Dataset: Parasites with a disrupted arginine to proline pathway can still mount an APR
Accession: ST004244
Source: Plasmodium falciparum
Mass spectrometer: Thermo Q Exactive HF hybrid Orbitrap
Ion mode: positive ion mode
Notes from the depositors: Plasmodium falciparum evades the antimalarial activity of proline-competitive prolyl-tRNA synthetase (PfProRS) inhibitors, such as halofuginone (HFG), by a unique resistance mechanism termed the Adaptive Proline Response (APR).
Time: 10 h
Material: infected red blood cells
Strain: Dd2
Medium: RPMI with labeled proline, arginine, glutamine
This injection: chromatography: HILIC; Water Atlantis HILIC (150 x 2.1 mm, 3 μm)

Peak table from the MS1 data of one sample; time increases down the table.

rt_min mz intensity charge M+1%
7.70 118.065 5.9e5 - -
7.70 185.115 8.7e5 - -
7.71 100.076 2.6e6 - -
7.71 194.115 9.7e5 - -
7.71 130.159 5.4e5 - -
7.72 90.073 4.3e5 - -
7.73 238.143 4.9e5 1 17
7.73 152.048 1.3e6 - -
7.74 158.027 1.4e6 - -
7.74 104.107 6.2e5 - -
7.74 163.133 8.0e5 - -
7.74 284.009 7.2e5 1 8
7.74 106.086 4.7e5 - -
7.74 102.128 4.6e5 - -
7.74 288.022 1.3e6 - -
7.74 148.034 9.0e5 - -
7.75 90.073 1.7e6 - -
7.75 86.060 8.1e5 1 4
7.75 612.323 5.8e5 1 27
7.75 104.070 2.8e6 1 5
7.75 87.044 9.5e5 - -
7.75 544.337 7.0e5 1 32
7.75 252.159 5.3e5 1 17
7.76 180.904 7.8e5 - -
7.76 196.170 2.7e6 - -
7.76 174.938 6.2e5 - -
7.76 522.355 4.9e5 1 27
7.77 153.077 7.1e5 - -
7.77 197.041 4.2e5 - -
7.78 90.073 8.4e5 - -
7.78 122.925 3.1e6 - -
7.78 74.096 2.8e6 - -
7.78 158.922 2.2e6 - -
7.78 258.899 2.2e6 - -
7.78 248.891 2.1e6 - -
7.78 174.938 1.3e6 - -
7.78 106.951 2.0e6 - -
7.78 378.899 1.4e6 1 6
7.78 316.878 1.4e6 1 2
7.78 446.887 1.0e6 1 7
7.78 338.860 8.8e5 - -
7.78 163.133 8.4e5 - -
7.78 270.873 7.6e5 - -
7.78 300.862 7.0e5 - -
7.78 278.880 6.2e5 - -
7.78 452.853 5.0e5 - -
7.78 102.128 4.3e5 1 11
7.78 390.831 4.1e5 - -
7.78 384.865 4.0e5 - -
7.78 514.875 4.0e5 - -
7.79 190.912 1.1e6 - -
7.79 310.912 1.0e6 - -
7.79 287.010 5.4e5 - -
7.79 182.902 5.2e5 - -
7.79 198.876 4.9e5 - -
7.80 148.060 1.6e6 1 8
7.80 213.015 1.4e6 - -
7.80 118.065 5.6e5 - -
7.80 174.938 1.9e6 - -
7.80 197.041 1.8e6 - -
7.80 212.852 1.1e6 - -
7.80 206.886 8.5e5 - -
7.80 219.023 8.1e5 - -
7.81 158.922 3.2e6 - -
7.81 244.923 7.0e5 - -
7.81 192.024 4.9e5 - -
7.81 207.998 4.3e5 - -
7.81 530.849 4.1e5 - -
7.81 106.951 2.3e6 - -
7.81 135.067 1.2e6 - -
7.81 462.861 9.7e5 1 8
7.81 302.984 7.3e5 - -
7.81 354.834 5.3e5 - -
7.81 88.058 5.2e5 - -
7.82 213.015 1.7e6 - -
7.82 148.060 1.7e6 - -
7.82 234.997 1.1e6 - -
7.82 318.958 6.6e5 - -
7.82 264.865 1.7e6 - -
7.82 332.852 1.2e6 - -
7.82 228.989 7.8e5 - -
7.82 400.839 4.4e5 - -
7.82 212.852 2.7e6 - -
7.82 394.873 1.6e6 1 7
7.82 326.886 1.6e6 1 4
7.82 260.897 1.3e6 - -
7.82 478.835 1.2e6 - -
7.82 250.971 9.7e5 - -
7.82 198.876 8.3e5 - -
7.82 214.850 6.3e5 - -
7.82 416.813 5.7e5 - -
7.82 286.847 4.6e5 - -
7.83 206.886 2.5e6 1 3
7.83 174.896 2.5e6 - -
7.83 342.860 1.6e6 1 6
7.83 290.847 1.5e6 1 3
7.83 410.847 1.5e6 1 6
7.83 348.826 1.0e6 - -
7.83 426.821 9.4e5 - -
7.83 280.839 9.1e5 - -
7.83 358.834 6.5e5 - -
7.83 546.823 5.2e5 1 10
7.83 562.796 4.5e5 1 8
7.83 252.045 9.0e5 - -
7.83 494.809 8.5e5 1 7
7.83 364.800 4.8e5 - -
7.83 510.783 4.1e5 - -
7.86 164.930 1.7e6 - -
7.86 174.938 1.3e6 - -
7.87 150.112 5.5e5 - -
7.87 548.311 3.6e6 1 26
7.87 158.922 2.3e6 - -
7.88 142.948 3.9e6 - -
7.88 532.337 1.1e6 1 29
7.89 158.027 1.8e6 - -
7.89 124.923 1.1e6 - -
7.89 141.000 6.5e5 - -
7.90 90.977 3.2e6 - -
7.90 106.951 1.4e6 - -
7.90 150.112 8.3e5 1 7
7.90 188.068 4.6e5 1 8
7.90 100.076 2.8e6 - -
7.90 164.930 2.5e6 - -
7.90 118.065 5.6e5 - -
7.91 180.904 3.6e6 - -
7.91 255.097 2.2e6 1 12
7.91 158.922 1.8e6 - -
7.91 123.055 1.1e6 1 5
7.91 172.094 4.0e5 - -
7.91 226.951 3.6e6 - -
7.91 196.170 2.8e6 - -
7.93 163.133 8.7e5 - -
7.93 164.930 3.0e6 - -
7.93 74.096 2.5e6 - -
7.93 141.000 5.7e5 - -
7.95 196.170 2.9e6 - -
7.95 164.930 2.8e6 - -
7.95 130.159 5.5e5 - -
7.96 122.925 2.0e6 - -
7.96 144.982 6.8e5 - -
7.96 199.189 5.8e5 - -
7.96 197.173 4.0e5 - -
7.97 74.096 2.5e6 - -
7.97 100.076 3.1e6 - -
7.97 141.000 6.0e5 - -
7.98 196.170 3.0e6 - -
7.98 118.065 5.9e5 - -
7.98 117.102 4.5e5 1 7
7.98 187.225 1.2e6 - -
7.99 90.977 2.3e6 - -
8.00 106.951 4.9e5 - -
8.00 74.096 2.2e6 - -
8.00 158.027 1.7e6 - -
8.00 118.065 6.0e5 - -
8.01 348.070 2.3e6 - -
8.01 90.977 2.2e6 - -
8.01 163.133 9.7e5 - -
8.01 370.052 8.1e5 - -
8.02 142.948 3.0e6 - -
8.02 74.096 2.5e6 - -
8.02 153.077 4.8e5 - -
8.03 130.159 5.8e5 - -
8.03 210.089 4.5e5 - -
8.03 124.087 8.5e5 - -
8.05 148.097 6.7e5 1 7
8.05 90.091 5.0e5 - -
8.05 120.102 1.3e6 1 5
8.05 216.085 9.4e5 - -
8.06 239.095 5.2e5 - -
8.06 313.107 4.6e5 - -
8.07 120.102 1.4e6 1 5
8.08 142.948 1.7e6 - -
8.08 90.977 1.2e6 - -
8.08 575.098 1.1e6 1 16
8.08 367.030 8.9e5 - -
8.08 419.044 5.8e5 - -
8.09 559.123 2.7e6 - -
8.09 351.056 1.7e6 - -
8.09 99.091 4.0e5 - -
8.09 152.037 4.0e5 - -
8.10 132.065 1.4e6 - -
8.10 302.114 1.1e6 - -
8.10 281.055 4.9e5 - -
8.10 537.142 3.5e6 1 19
8.10 196.170 3.1e6 - -
8.10 262.087 1.2e6 - -
8.10 134.045 5.9e5 - -
8.10 242.113 4.8e5 - -
8.11 781.247 1.4e6 1 41
8.11 775.239 9.6e5 1 36
8.11 715.302 7.4e5 - -
8.11 797.222 6.0e5 1 30
8.11 278.058 4.2e5 - -
8.11 759.265 3.5e6 1 34
8.11 262.084 1.1e6 - -
8.11 278.061 6.9e5 - -
8.11 753.257 6.6e5 1 44
8.12 240.103 3.4e6 - -
8.12 501.182 3.4e6 1 20
8.12 131.118 1.1e6 - -
8.12 99.091 6.1e5 - -
8.13 239.111 3.5e6 - -
8.13 133.061 2.2e6 - -
8.13 155.043 4.1e5 - -
8.13 543.150 2.4e6 1 16
8.13 284.163 1.4e6 - -
8.13 239.085 8.3e5 - -
8.13 560.127 4.7e5 - -
8.14 158.027 1.9e6 - -
8.14 216.085 1.2e6 - -
8.15 141.000 8.6e5 - -
8.15 239.100 1.5e6 - -
8.16 575.098 1.0e6 - -
8.16 164.930 5.9e5 - -
8.16 192.123 4.5e5 - -
8.18 74.096 2.5e6 - -
8.18 124.087 2.0e6 - -
8.18 90.976 1.0e6 - -
8.18 164.930 8.7e5 - -
8.18 194.115 5.0e5 - -
8.18 142.948 1.4e6 - -
8.18 239.099 5.8e5 - -
8.18 102.128 4.9e5 - -
8.19 100.076 3.2e6 - -
8.19 158.027 1.7e6 - -
8.20 288.289 4.6e5 1 22
8.20 172.133 4.3e5 - -
8.21 199.188 6.9e5 - -
8.22 152.093 1.3e6 - -
8.23 163.133 1.1e6 - -
8.23 130.159 6.2e5 - -
8.23 102.128 4.6e5 - -
8.23 147.076 6.1e5 - -
8.23 197.173 4.9e5 - -
8.23 152.093 1.7e6 - -
8.23 144.982 7.5e5 - -
8.24 142.948 1.5e6 - -
8.24 90.977 1.1e6 - -
8.24 226.951 8.4e5 - -
8.24 80.948 4.9e5 - -
8.24 174.075 4.4e5 - -
8.24 146.980 4.0e5 - -
8.25 152.093 1.8e6 - -
8.25 208.133 6.5e5 1 14
8.26 135.067 8.6e5 - -
8.26 144.982 6.8e5 - -
8.26 239.110 5.8e5 - -
8.27 100.075 3.2e6 - -
8.27 158.027 1.8e6 - -
8.27 141.000 6.1e5 - -
8.28 117.068 3.7e6 - -
8.28 118.065 6.8e5 - -
8.28 125.090 5.8e5 - -
8.28 219.134 5.6e5 1 16
8.29 118.086 5.4e5 - -
8.29 70.065 4.7e5 1 10
8.29 172.133 4.4e5 - -
8.30 160.034 5.5e5 - -
8.31 158.027 1.9e6 - -
8.31 203.139 9.3e5 1 10
8.31 216.085 1.3e6 - -
8.31 385.128 4.0e5 1 19
8.32 100.075 3.2e6 - -
8.32 187.225 1.4e6 - -
8.33 141.000 7.7e5 - -
8.34 248.164 1.6e6 - -
8.34 187.225 1.3e6 - -
8.34 130.159 6.9e5 - -
8.34 158.027 2.3e6 - -
8.34 216.085 1.4e6 - -
8.34 144.982 7.7e5 1 6
8.36 118.086 6.4e5 1 7
8.36 187.108 8.9e5 - -
8.37 141.958 6.1e5 - -
8.37 182.985 4.5e5 - -
8.38 187.108 9.0e5 1 10
8.38 144.982 8.3e5 - -
8.38 130.159 6.6e5 - -
8.38 190.107 5.9e5 - -
8.38 247.160 4.1e5 - -
8.39 142.948 7.1e5 - -
8.40 187.225 1.2e6 - -
8.41 190.107 9.5e5 1 10
8.41 130.159 5.8e5 - -
8.41 184.985 7.4e5 - -
8.41 142.948 7.2e5 - -
8.41 172.133 4.8e5 - -
8.42 184.985 7.5e5 - -
8.42 141.000 5.6e5 - -
8.42 102.128 4.8e5 - -
8.43 141.958 4.6e5 - -
8.43 116.071 7.8e5 - -
8.43 118.065 6.7e5 - -
8.44 116.071 6.7e5 - -
8.45 74.096 2.1e6 - -
8.45 164.930 4.7e5 - -
8.46 105.104 7.5e5 1 9
8.46 132.077 5.2e5 - -
8.48 124.087 2.3e6 - -
8.48 199.157 2.1e6 2 33
8.48 102.128 4.8e5 - -
8.49 141.958 6.0e5 - -
8.49 182.985 5.4e5 - -
8.49 158.027 2.2e6 - -
8.49 141.000 7.8e5 - -
8.50 136.048 4.2e5 - -
8.50 154.059 1.1e6 - -
8.50 130.159 6.4e5 - -
8.50 218.138 6.0e5 1 15
8.50 74.096 2.2e6 - -
8.50 170.032 7.3e5 - -
8.51 136.048 6.1e5 - -
8.52 154.059 1.2e6 1 5
8.53 163.133 1.3e6 - -
8.53 100.076 3.1e6 - -
8.53 141.000 7.6e5 - -
8.54 158.027 1.9e6 - -
8.54 102.128 4.9e5 - -
8.56 74.096 2.3e6 - -
8.56 253.121 8.9e5 1 9
8.56 186.981 6.1e5 - -
8.56 197.173 4.6e5 - -
8.57 184.985 1.7e6 - -
8.57 118.086 7.5e5 - -
8.57 130.159 6.8e5 - -
8.57 172.133 5.1e5 - -
8.57 139.988 4.6e5 - -
8.58 142.948 5.0e5 - -
8.58 141.000 7.2e5 - -
8.58 440.138 5.1e5 - -
8.58 100.076 3.3e6 - -
8.58 187.225 1.2e6 - -
8.59 74.096 2.2e6 1 7
8.59 158.027 2.0e6 - -
8.60 160.097 5.9e5 1 9
8.60 102.128 4.8e5 - -
8.61 118.065 6.8e5 - -
8.61 141.000 6.6e5 - -
8.61 186.981 7.1e5 - -
8.61 90.977 4.2e5 - -
8.62 184.986 1.8e6 - -
8.62 124.087 1.4e6 - -
8.62 143.959 7.8e5 - -
8.62 118.086 7.6e5 - -
8.62 130.159 7.1e5 - -
8.62 197.173 4.8e5 - -
8.63 74.096 2.2e6 - -
8.63 175.053 1.3e6 - -
8.63 194.115 5.8e5 - -
8.63 172.133 5.4e5 - -
8.63 158.027 1.7e6 - -
8.64 100.076 3.2e6 - -
8.64 132.077 5.5e5 - -
8.66 182.985 9.5e5 - -
8.66 118.065 6.6e5 - -
8.66 140.996 4.9e5 - -
8.67 74.096 2.2e6 - -
8.67 118.086 8.5e5 - -
8.67 139.988 5.3e5 1 6
8.67 90.977 4.6e5 - -
8.67 100.076 3.1e6 - -
8.67 124.087 1.2e6 - -
8.67 186.981 8.8e5 - -
8.67 143.959 8.4e5 - -
8.67 144.982 7.9e5 - -
8.68 197.173 4.8e5 - -
8.68 74.096 2.2e6 - -
8.68 255.101 1.3e6 1 8
8.68 141.000 6.0e5 - -
8.68 172.133 5.4e5 - -
8.68 100.076 3.0e6 - -
8.69 158.027 2.0e6 - -
8.69 187.225 1.1e6 - -
8.69 186.981 8.2e5 - -
8.69 141.000 7.1e5 - -
8.69 197.173 4.1e5 - -
8.71 100.076 3.1e6 - -
8.71 74.096 2.2e6 - -
8.72 144.982 8.3e5 - -
8.72 186.981 8.5e5 - -
8.72 143.959 8.3e5 1 4
8.72 140.996 4.7e5 1 5
8.72 194.116 4.3e5 - -
8.72 163.133 1.3e6 - -
8.72 118.086 9.7e5 - -
8.72 102.128 4.9e5 - -
8.72 90.977 4.6e5 - -
8.72 142.948 4.1e5 - -
8.73 182.985 2.0e6 1 3
8.73 141.958 1.9e6 - -
8.73 194.115 5.5e5 - -
8.73 151.035 2.6e6 - -
8.73 110.009 1.3e6 - -
8.74 153.033 6.3e5 - -
8.74 187.225 1.3e6 - -
8.75 110.009 3.0e6 - -
8.75 74.096 2.2e6 - -
8.75 210.196 3.5e6 1 13
8.75 130.159 6.8e5 - -
8.75 90.977 4.5e5 - -
